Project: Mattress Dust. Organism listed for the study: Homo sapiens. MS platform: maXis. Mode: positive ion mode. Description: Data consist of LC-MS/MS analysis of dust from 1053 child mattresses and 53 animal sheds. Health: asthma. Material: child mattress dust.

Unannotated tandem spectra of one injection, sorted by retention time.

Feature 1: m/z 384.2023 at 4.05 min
233.0713	88
381.6958	140
382.2028	119
384.2045	999

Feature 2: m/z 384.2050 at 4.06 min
381.6990	157
384.2040	999

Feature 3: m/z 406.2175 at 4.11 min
403.6954	66
404.2128	65
406.2180	999

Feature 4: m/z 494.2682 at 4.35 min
144.0808	64
166.0916	68
491.2647	68
491.7661	102
492.7569	58
494.2690	999

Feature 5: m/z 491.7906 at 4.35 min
133.0871	761
144.0762	639
166.0903	999
221.1384	968

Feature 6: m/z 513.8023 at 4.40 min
133.0875	999
177.1156	732
188.1017	720

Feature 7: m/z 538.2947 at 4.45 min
133.0878	51
144.0751	44
535.7888	47
538.2959	999

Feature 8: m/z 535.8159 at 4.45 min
133.0865	817
144.0765	999
166.0891	895
513.2717	707

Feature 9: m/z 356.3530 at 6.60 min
294.3151	52
342.1925	27
356.3536	999

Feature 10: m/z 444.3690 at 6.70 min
95.0851	75
99.0439	210
109.1012	102
119.0871	42
121.1023	52
123.1191	50
133.1009	72
135.1165	65
137.1352	57
161.1326	55
245.2264	143
263.2396	187
307.2639	999
308.2678	289
309.2736	41
323.2609	43
325.2732	145
326.2747	62
444.3689	470

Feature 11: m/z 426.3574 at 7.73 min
95.0857	83
109.1038	54
307.2626	999
308.2663	147
309.2698	42
426.3570	163

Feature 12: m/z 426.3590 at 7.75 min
95.0867	56
307.2636	999
308.2668	187
426.3582	167

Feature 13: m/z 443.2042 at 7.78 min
142.9374	164
195.0621	48
331.2169	48
363.2502	39
419.1689	80
437.1837	38
443.2045	999

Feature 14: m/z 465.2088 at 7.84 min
246.0953	41
365.1422	58
383.1571	73
384.1562	42
385.2915	999
386.2947	241
387.2952	93
401.1677	59
419.1762	242
420.1783	96
437.1907	118

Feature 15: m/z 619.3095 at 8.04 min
499.3638	123
617.3533	47
619.3076	999

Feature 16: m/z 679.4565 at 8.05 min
679.2885	58
679.4586	999

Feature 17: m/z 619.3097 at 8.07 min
499.3629	148
500.3565	62
617.3751	91
619.3092	999

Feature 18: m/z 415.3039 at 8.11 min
132.1040	89
281.2516	18
296.2657	32
309.2819	132
310.2791	37
372.1653	19
415.3018	999

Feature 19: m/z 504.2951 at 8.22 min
102.0913	88
283.2627	999
284.2654	175
379.1622	53
380.3117	58
397.1650	69
433.1909	80
504.2942	167

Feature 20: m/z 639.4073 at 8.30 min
199.0962	47
639.4070	999

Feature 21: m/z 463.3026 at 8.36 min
127.0350	47
379.1584	108
397.1715	68
398.1768	49
415.1869	190
415.6813	49
416.1749	70
424.1800	75
433.1992	108
451.2054	89
463.3040	999

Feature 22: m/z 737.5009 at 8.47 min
737.5007	999

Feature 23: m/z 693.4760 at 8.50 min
693.3657	10
693.4764	999

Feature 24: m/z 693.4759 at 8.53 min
693.4745	999

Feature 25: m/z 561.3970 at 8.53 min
283.2626	18
561.3969	999

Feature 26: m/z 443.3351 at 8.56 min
283.2647	40
323.2948	337
324.2987	85
441.3155	46
443.3341	999

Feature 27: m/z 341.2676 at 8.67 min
106.0855	17
296.3331	12
298.3481	18
341.2671	999

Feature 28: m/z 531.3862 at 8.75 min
531.3853	999

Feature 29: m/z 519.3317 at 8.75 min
144.0780	64
177.1100	76
188.0988	69
516.3264	62
517.3710	305
519.3312	999

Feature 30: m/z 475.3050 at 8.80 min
133.0883	53
177.1132	81
282.2795	74
333.1995	77
472.2990	96
473.3459	232
475.3058	999

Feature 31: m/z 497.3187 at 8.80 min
177.1139	121
427.2061	163
497.3197	999

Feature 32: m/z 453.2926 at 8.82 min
450.2943	86
450.7875	105
453.2922	999

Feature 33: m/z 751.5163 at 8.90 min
751.5160	999

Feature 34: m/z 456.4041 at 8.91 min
337.3098	999
338.3132	291
339.3209	51
456.4044	223

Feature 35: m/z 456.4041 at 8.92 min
109.1002	65
337.3101	999
338.3115	271
339.3147	77
456.4038	203

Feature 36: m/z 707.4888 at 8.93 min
707.4892	999

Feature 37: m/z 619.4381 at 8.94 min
619.4395	999

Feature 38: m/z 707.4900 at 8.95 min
707.3490	11
707.4888	999

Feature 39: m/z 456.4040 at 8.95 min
337.3093	999
338.3143	205
339.3167	61
456.4047	179

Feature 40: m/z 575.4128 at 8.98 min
573.4916	16
575.4119	999

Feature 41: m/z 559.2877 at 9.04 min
142.9358	52
199.1302	45
439.3398	67
559.2852	999

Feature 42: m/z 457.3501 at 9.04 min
337.3090	514
338.3119	130
339.3249	999
340.3280	240
341.3224	56
457.3474	419

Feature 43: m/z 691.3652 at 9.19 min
691.3640	999
691.4713	55

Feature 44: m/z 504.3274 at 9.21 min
133.0887	77
144.0784	56
501.3745	82
504.3263	999

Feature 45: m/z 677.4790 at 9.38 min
677.4797	999
677.9412	49

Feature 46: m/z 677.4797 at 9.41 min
677.4796	999

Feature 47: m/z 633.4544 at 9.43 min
631.4049	18
633.4539	999

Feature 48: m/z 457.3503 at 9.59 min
339.3261	211
340.3277	54
457.3502	999

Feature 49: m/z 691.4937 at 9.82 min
177.1100	83
691.4946	999

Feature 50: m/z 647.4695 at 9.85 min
647.4692	999

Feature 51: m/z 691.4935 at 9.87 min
691.4960	999

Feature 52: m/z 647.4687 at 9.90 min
177.1124	44
647.4709	999

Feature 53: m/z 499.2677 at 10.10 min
142.9383	96
499.2688	999

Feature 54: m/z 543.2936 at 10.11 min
142.9408	85
423.3435	46
463.3303	101
543.2937	999

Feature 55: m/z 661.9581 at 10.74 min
133.0865	903
166.0908	935
177.1112	935
659.4641	999
